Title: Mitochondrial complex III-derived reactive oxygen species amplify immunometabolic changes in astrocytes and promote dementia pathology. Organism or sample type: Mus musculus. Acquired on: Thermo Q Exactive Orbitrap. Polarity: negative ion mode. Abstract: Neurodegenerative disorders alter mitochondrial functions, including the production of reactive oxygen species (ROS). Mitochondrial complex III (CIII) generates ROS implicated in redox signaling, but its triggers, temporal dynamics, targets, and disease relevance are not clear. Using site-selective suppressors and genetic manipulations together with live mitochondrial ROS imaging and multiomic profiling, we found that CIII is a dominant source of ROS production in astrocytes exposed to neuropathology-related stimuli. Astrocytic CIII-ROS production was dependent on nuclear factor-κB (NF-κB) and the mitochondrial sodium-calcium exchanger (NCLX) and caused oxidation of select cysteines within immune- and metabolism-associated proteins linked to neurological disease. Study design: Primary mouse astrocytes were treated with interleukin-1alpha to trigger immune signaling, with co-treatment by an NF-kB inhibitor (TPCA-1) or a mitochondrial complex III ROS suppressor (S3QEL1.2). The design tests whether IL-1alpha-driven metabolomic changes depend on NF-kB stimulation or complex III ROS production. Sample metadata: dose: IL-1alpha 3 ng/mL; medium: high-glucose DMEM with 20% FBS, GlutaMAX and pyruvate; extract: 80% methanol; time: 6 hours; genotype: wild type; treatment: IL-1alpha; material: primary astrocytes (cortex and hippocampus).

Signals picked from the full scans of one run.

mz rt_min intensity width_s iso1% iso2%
181.071 9.22 4.9e6 6 - -
155.002 9.26 7.3e5 12 - -
157.036 9.28 2.9e6 18 5 1
181.072 9.35 1.0e7 14 5 1
217.048 9.35 2.2e6 16 7 33
244.067 9.35 6.7e5 14 6 -
371.136 9.35 5.3e5 10 13 -
101.024 9.58 1.9e6 8 - -
88.004 9.58 5.4e5 42 - -
141.017 9.61 5.0e6 41 - -
155.002 9.61 9.3e5 10 - -
116.928 9.61 7.9e5 6 - -
127.015 9.61 4.7e5 40 - -
321.067 9.63 6.1e5 12 20 14
261.046 9.63 4.4e5 12 12 12
131.035 9.65 8.5e5 8 - -
547.168 9.71 6.2e5 12 - -
89.024 9.73 9.2e6 13 - -
128.010 9.73 5.6e5 31 - -
242.051 9.75 3.1e6 31 7 -
105.019 9.75 7.2e5 12 - -
398.119 9.75 4.2e5 17 17 -
367.104 9.77 9.8e6 25 14 3
366.108 9.77 2.6e6 25 - -
130.087 9.77 1.8e6 10 - -
112.999 9.77 8.3e5 16 - -
89.024 9.79 1.1e7 7 - -
122.025 9.79 4.2e5 58 - -
143.035 9.81 3.2e6 16 - -
71.014 9.81 1.7e6 18 - -
124.040 9.81 8.5e5 59 - -
127.015 9.81 4.9e5 11 - -
116.072 9.83 1.6e6 7 - -
292.072 9.85 1.0e6 14 10 29
139.984 9.85 7.4e5 6 - -
302.101 9.85 5.5e5 13 10 -
308.098 9.85 4.9e5 13 15 -
316.116 9.87 2.2e7 14 11 2
242.080 9.87 5.6e6 13 8 -
130.051 9.87 2.8e6 12 5 -
310.114 9.87 2.8e6 11 12 3
310.125 9.87 2.0e6 13 - -
116.072 9.87 1.3e6 6 - -
135.030 9.87 9.8e5 4 - -
387.164 9.89 6.1e5 13 14 -
130.062 9.93 2.0e6 14 5 -
124.040 9.93 8.0e5 17 - -
112.999 9.93 6.9e5 8 - -
139.984 9.93 6.6e5 10 - -
354.072 9.93 4.8e5 19 - -
88.040 9.95 3.2e6 7 - -
135.045 9.95 4.1e5 28 - -
88.004 9.99 5.4e5 6 - -
101.024 10.01 5.2e6 5 - -
130.087 10.01 1.5e6 10 - -
116.072 10.01 1.3e6 12 - -
135.030 10.03 2.2e7 7 5 -
161.045 10.03 4.6e6 28 - -
323.078 10.03 6.9e5 6 11 -
315.093 10.03 6.1e5 7 - -
125.024 10.03 6.0e5 26 - -
117.019 10.03 5.2e5 164 7 -
155.065 10.05 2.0e6 10 - -
96.969 10.09 1.6e6 6 - -
277.033 10.09 1.4e6 13 7 -
130.087 10.09 1.3e6 19 - -
88.040 10.11 1.8e7 13 4 1
167.021 10.11 8.1e5 4 - -
118.051 10.13 6.3e7 14 0 1
179.056 10.13 3.6e7 36 7 1
154.062 10.13 3.3e7 8 - -
298.114 10.13 2.6e7 8 12 2
89.024 10.13 1.4e7 17 4 1
367.104 10.13 9.1e6 12 13 -
119.035 10.13 8.2e6 46 4 -
113.024 10.13 7.6e6 36 6 1
161.045 10.13 6.0e6 11 6 -
378.151 10.13 5.8e6 8 16 3
239.077 10.13 5.7e6 36 10 2
101.024 10.13 5.4e6 12 4 -
143.035 10.13 4.9e6 25 6 -
334.125 10.13 3.5e6 8 14 -
119.054 10.13 2.9e6 13 2 -
221.066 10.13 2.6e6 36 9 2
71.014 10.13 2.5e6 8 5 -
366.108 10.13 2.4e6 12 - -
268.103 10.13 1.9e6 8 10 2
131.035 10.13 1.9e6 13 - -
87.009 10.13 1.4e6 20 - -
149.045 10.13 1.3e6 37 6 -
74.025 10.13 1.0e6 13 - -
200.054 10.13 9.9e5 13 6 -
547.168 10.13 9.5e5 12 - -
125.024 10.13 7.9e5 16 - -
72.009 10.13 5.4e5 14 - -
122.025 10.13 5.4e5 7 - -
115.040 10.13 5.4e5 42 - -
287.052 10.13 5.1e5 8 - -
225.061 10.13 4.2e5 33 - -
85.029 10.15 6.3e5 38 6 -
245.043 10.19 4.5e6 11 6 1
288.075 10.25 7.9e6 8 8 4
165.040 10.25 1.3e6 14 - -
108.012 10.27 6.2e6 10 1 3
190.015 10.27 5.7e5 7 - -
122.025 10.29 4.6e5 5 10 -
155.002 10.31 1.6e6 41 2 -
124.040 10.31 1.0e6 17 - -
292.035 10.33 1.2e6 5 - -
304.070 10.33 5.7e5 7 - -
127.015 10.33 5.5e5 30 - -
134.047 10.33 4.6e5 259 - -
215.033 10.35 2.1e8 5 7 33
167.021 10.35 1.3e7 10 6 1
96.970 10.35 5.6e6 6 - -
89.024 10.35 4.2e6 11 - -
134.894 10.35 2.0e6 4 - -
136.891 10.35 6.4e5 5 - -
127.051 10.35 5.7e5 4 - -
347.074 10.35 5.4e5 5 - -
75.009 10.35 5.1e5 256 - -
217.018 10.35 4.9e5 5 - -
165.019 10.35 4.2e5 5 - -
208.934 10.37 6.0e6 5 - -
210.932 10.37 2.4e6 5 - -
319.006 10.37 2.1e6 5 17 30
283.029 10.37 7.8e5 5 - -
201.935 10.37 6.5e5 5 - -
318.009 10.37 4.8e5 5 - -
361.006 10.37 4.7e5 5 - -
203.932 10.37 4.1e5 7 - -
197.022 10.39 1.3e6 16 7 29
94.990 10.39 1.0e6 4 - -
112.999 10.41 1.9e6 6 6 -
70.946 10.41 1.0e6 5 - -
124.002 10.43 7.7e5 7 - -
112.985 10.43 4.2e5 21 - -
72.943 10.46 1.8e6 9 - -
125.006 10.46 1.5e6 6 - -
70.946 10.46 1.4e6 14 - -
79.957 10.46 1.1e6 6 - -
145.015 10.46 6.0e5 5 - -
74.940 10.46 5.7e5 14 - -
82.954 10.48 1.1e6 5 - -
250.093 10.48 4.7e5 15 - -
145.062 10.50 5.8e8 6 6 1
124.007 10.50 2.3e8 12 0 5
181.038 10.50 1.4e7 11 5 -
288.120 10.50 1.1e7 11 13 2
249.022 10.50 5.7e6 9 3 10
125.010 10.50 5.2e6 12 - -
280.103 10.50 2.4e6 16 13 -
160.842 10.50 1.9e6 9 - -
162.839 10.50 1.9e6 7 - -
125.007 10.50 1.7e6 7 - -
140.976 10.50 8.6e5 18 - -
195.976 10.50 6.8e5 21 - -
197.808 10.50 6.6e5 9 - -
96.987 10.50 5.0e5 12 - -
193.979 10.50 4.5e5 21 - -
94.990 10.52 1.3e6 16 - -
109.041 10.52 9.8e5 12 - -
125.004 10.52 8.8e5 11 - -
87.972 10.52 4.3e5 28 - -
127.051 10.54 1.9e7 8 6 2
176.056 10.54 6.7e6 11 5 -
145.056 10.54 3.9e6 9 - -
92.928 10.54 1.5e6 9 - -
125.035 10.54 1.4e6 12 - -
124.012 10.54 1.2e6 12 13 -
145.015 10.54 1.1e6 7 - -
158.046 10.54 1.1e6 13 - -
117.019 10.54 8.3e5 30 - -
152.936 10.54 7.7e5 39 16 89
145.106 10.54 5.4e5 11 - -
145.076 10.54 5.2e5 6 - -
101.072 10.54 4.5e5 12 - -
396.005 10.54 4.4e5 8 23 22
308.098 10.56 2.7e7 9 12 2
154.062 10.56 6.1e6 13 - -
183.035 10.56 5.0e6 11 - -
96.969 10.56 4.8e6 5 - -
146.059 10.56 4.3e6 11 5 -
145.068 10.56 3.7e6 12 - -
238.984 10.56 2.1e6 14 - -
198.954 10.56 2.1e6 25 - -
80.917 10.56 2.1e6 5 - -
271.004 10.56 1.9e6 12 - -
112.999 10.56 1.7e6 11 - -
72.943 10.56 1.6e6 9 - -
275.054 10.56 1.5e6 11 8 30
240.981 10.56 1.5e6 14 11 30
181.966 10.56 1.4e6 15 - -
145.069 10.56 1.2e6 9 - -
344.075 10.56 9.0e5 11 14 37
129.039 10.56 8.4e5 28 - -
254.938 10.56 6.9e5 25 - -
234.931 10.56 6.6e5 27 - -
199.001 10.56 6.2e5 12 - -
331.071 10.56 6.2e5 9 - -
147.068 10.56 5.2e5 12 - -
290.088 10.56 5.1e5 11 - -
145.110 10.56 5.1e5 8 - -
132.868 10.56 4.9e5 17 - -
160.061 10.56 4.8e5 13 - -
128.010 10.56 4.5e5 62 - -
183.963 10.56 4.1e5 18 - -
78.919 10.58 1.8e6 9 - -
94.925 10.58 1.2e6 14 - -
142.973 10.58 8.3e5 21 - -
226.986 10.58 7.1e5 8 - -
224.988 10.58 6.5e5 8 - -
129.893 10.62 1.6e6 16 - -
130.889 10.64 1.5e7 28 11 42
128.892 10.64 1.3e7 28 12 -
162.842 10.64 1.4e6 17 - -
286.912 10.64 1.3e6 5 - -
172.958 10.64 1.1e6 9 - -
232.924 10.64 6.9e5 5 - -
166.835 10.64 5.6e5 17 - -
288.909 10.64 4.7e5 5 - -
160.842 10.66 1.3e6 5 - -
162.839 10.66 1.2e6 5 9 91
197.808 10.66 1.1e6 5 - -
195.811 10.66 9.1e5 5 - -
88.004 10.66 8.9e5 39 - -
134.884 10.66 8.8e5 28 - -
117.019 10.66 8.7e5 38 - -
258.921 10.66 6.6e5 22 - -
276.931 10.66 5.7e5 25 - -
199.805 10.66 5.5e5 5 - -
96.987 10.66 5.0e5 19 - -
126.003 10.70 1.3e6 11 - -
131.046 10.76 5.3e6 7 5 -
72.943 10.76 7.5e5 9 - -
330.919 10.78 1.9e6 24 26 46
698.078 10.78 1.6e6 12 24 34
252.941 10.78 1.4e6 26 - -
540.053 10.78 1.0e6 11 21 -
576.030 10.78 7.9e5 11 14 31
145.057 10.78 5.3e5 9 - -
312.908 10.80 1.2e6 26 26 41
190.892 10.80 6.6e5 17 - -
176.981 10.80 6.0e5 57 - -
192.889 10.80 5.1e5 17 - -
329.922 10.80 5.0e5 20 - -
264.108 10.80 4.9e5 9 - -
104.035 10.82 3.1e7 4 12 -
92.928 10.82 3.1e6 12 - -
94.925 10.82 2.3e6 13 - -
174.947 10.82 1.6e6 12 - -
113.036 10.82 4.4e5 12 - -
96.922 10.82 4.3e5 13 - -
195.051 10.84 1.9e7 12 7 1
225.099 10.84 4.4e6 11 11 -
161.057 10.84 2.9e6 11 5 -
176.056 10.84 2.2e6 17 - -
132.946 10.84 2.2e6 13 - -
160.061 10.84 1.9e6 5 - -
307.971 10.84 9.1e5 11 15 89
299.024 10.84 6.4e5 9 - -
116.046 10.84 6.0e5 11 - -
154.062 10.86 9.9e6 8 6 1
165.040 10.86 3.6e6 12 6 -
318.076 10.86 1.6e6 11 11 4
72.009 10.86 1.1e6 5 - -
134.943 10.86 8.3e5 13 - -
104.031 10.86 6.7e5 5 - -
148.061 10.86 5.7e5 11 - -
214.048 10.88 3.4e7 12 6 1
307.114 10.88 1.2e7 11 13 2
134.895 10.88 2.5e6 25 - -
282.065 10.88 1.7e6 13 10 4
343.091 10.88 1.4e6 11 13 42
187.072 10.88 1.1e6 9 9 9
208.934 10.90 1.5e7 11 0 42
96.970 10.90 1.2e7 7 1 32
140.012 10.90 2.3e6 6 - -
272.007 10.90 1.8e6 9 6 32
209.934 10.90 1.4e6 11 11 43
84.951 10.90 9.5e5 18 - -
136.891 10.90 8.0e5 27 - -
286.912 10.90 7.6e5 12 - -
98.949 10.90 6.2e5 24 - -
104.038 10.90 6.0e5 9 - -
160.061 10.92 2.9e6 9 7 -
82.954 10.92 2.6e6 20 - -
72.009 10.92 1.8e6 8 - -
318.041 10.92 1.2e6 12 11 39
429.104 10.92 8.4e5 8 - -
197.958 10.92 8.2e5 14 10 67
162.839 10.92 6.5e5 6 - -
105.032 10.92 5.2e5 11 - -
451.086 10.92 5.2e5 8 - -
212.928 10.92 4.3e5 9 - -
197.808 10.92 4.3e5 6 - -
104.035 10.94 1.4e8 11 0 1
74.025 10.94 3.7e6 12 2 -
377.085 10.94 3.6e6 13 13 33
305.045 10.94 1.0e6 15 - -
142.009 10.94 8.3e5 9 - -
155.001 10.94 7.0e5 14 - -
160.842 10.94 6.9e5 6 - -
360.087 10.94 4.6e5 12 20 -
105.038 10.96 4.6e6 6 - -
270.065 10.96 1.2e6 9 11 -
161.994 10.96 6.4e5 11 - -
116.072 10.96 4.7e5 33 - -
376.101 10.96 4.6e5 11 - -
116.035 10.98 6.2e5 31 - -
217.063 11.00 2.2e6 10 7 -
236.077 11.00 1.5e6 12 9 -
216.067 11.00 5.1e5 10 - -
155.002 11.02 9.7e5 5 - -
130.957 11.02 8.4e5 15 - -
88.004 11.02 8.2e5 26 - -
174.088 11.04 7.3e6 12 6 1
89.024 11.04 2.4e6 279 - -
131.082 11.04 2.1e6 12 5 -
210.065 11.04 1.1e6 12 6 35
303.083 11.04 4.7e5 15 15 -
249.055 11.08 7.7e5 12 9 -
266.088 11.10 1.4e6 17 10 2
88.040 11.10 1.1e6 38 - -
218.035 11.12 8.6e6 12 5 31
124.040 11.12 8.4e5 24 - -
274.104 11.12 6.6e5 12 10 -
401.101 11.12 5.2e5 10 10 30
242.080 11.17 1.9e7 12 7 1
168.043 11.17 1.6e7 13 4 -
489.142 11.19 9.3e5 14 19 -
306.091 11.19 6.3e5 18 12 -
74.025 11.19 4.4e5 21 - -
228.064 11.19 4.3e5 12 - -
308.081 11.21 1.6e6 19 9 -
124.040 11.21 8.5e5 6 - -
272.089 11.21 6.4e5 17 - -
127.015 11.21 5.2e5 50 - -
155.002 11.23 1.2e6 15 - -
117.019 11.23 6.7e5 5 - -
154.027 11.23 5.6e5 11 - -
130.087 11.23 5.3e5 34 - -
119.035 11.25 2.5e6 37 - -
88.004 11.25 8.0e5 20 - -
306.076 11.27 1.1e8 19 11 4
390.038 11.27 1.0e6 13 11 37
112.999 11.27 9.3e5 380 - -
248.033 11.27 5.9e5 14 - -
796.226 11.27 5.4e5 12 34 15
613.160 11.29 2.0e6 11 22 10
324.093 11.31 6.7e5 14 13 -
118.051 11.33 1.1e6 60 - -
635.143 11.33 4.9e5 13 24 11
328.058 11.35 9.1e5 25 13 6
124.040 11.35 8.2e5 14 - -
304.115 11.37 6.0e6 13 11 1
130.087 11.37 4.9e5 29 - -
403.059 11.37 4.6e5 19 6 -
146.038 11.39 6.4e5 13 - -
122.025 11.39 4.9e5 26 - -
247.093 11.43 4.9e6 12 10 1
382.550 11.43 4.6e5 13 24 -
146.046 11.45 1.6e8 7 6 1
160.061 11.45 9.9e6 5 - -
315.068 11.47 6.4e5 11 17 16
142.051 11.47 6.1e5 7 - -
147.043 11.47 5.8e5 13 - -
101.024 11.47 5.7e5 45 - -
593.143 11.47 5.5e5 13 23 -
245.971 11.47 4.1e5 13 - -
128.035 11.49 1.4e7 20 6 1
102.056 11.49 3.9e6 13 6 -
315.081 11.49 1.6e6 12 12 -
146.052 11.49 1.2e6 12 - -
146.040 11.49 1.1e6 12 - -
155.002 11.51 1.5e6 13 - -
146.050 11.51 8.4e5 7 - -
308.098 11.51 4.9e5 8 15 -
286.060 11.53 1.4e7 13 9 4
166.018 11.53 9.8e5 12 7 5
141.017 11.55 1.5e6 8 - -
160.061 11.57 3.3e7 8 6 1
116.072 11.57 7.3e5 25 6 -
329.096 11.57 5.2e5 10 14 -
142.051 11.59 1.5e6 7 8 -
218.067 11.59 7.9e5 13 10 -
272.054 11.61 4.9e5 11 - -
301.065 11.63 4.1e5 12 - -
132.030 11.69 6.1e7 17 0 1
133.033 11.69 2.9e6 17 2 1
88.040 11.69 1.4e6 22 4 -
115.004 11.69 8.1e5 18 5 -
110.985 11.71 1.7e6 17 - -
231.062 11.71 9.1e5 13 9 -
287.049 11.71 7.0e5 11 - -
114.019 11.71 6.1e5 40 4 -
188.962 11.73 5.7e5 19 - -
132.025 11.73 4.8e5 12 - -
188.056 11.77 1.9e6 13 7 -
119.035 11.79 2.6e6 26 - -
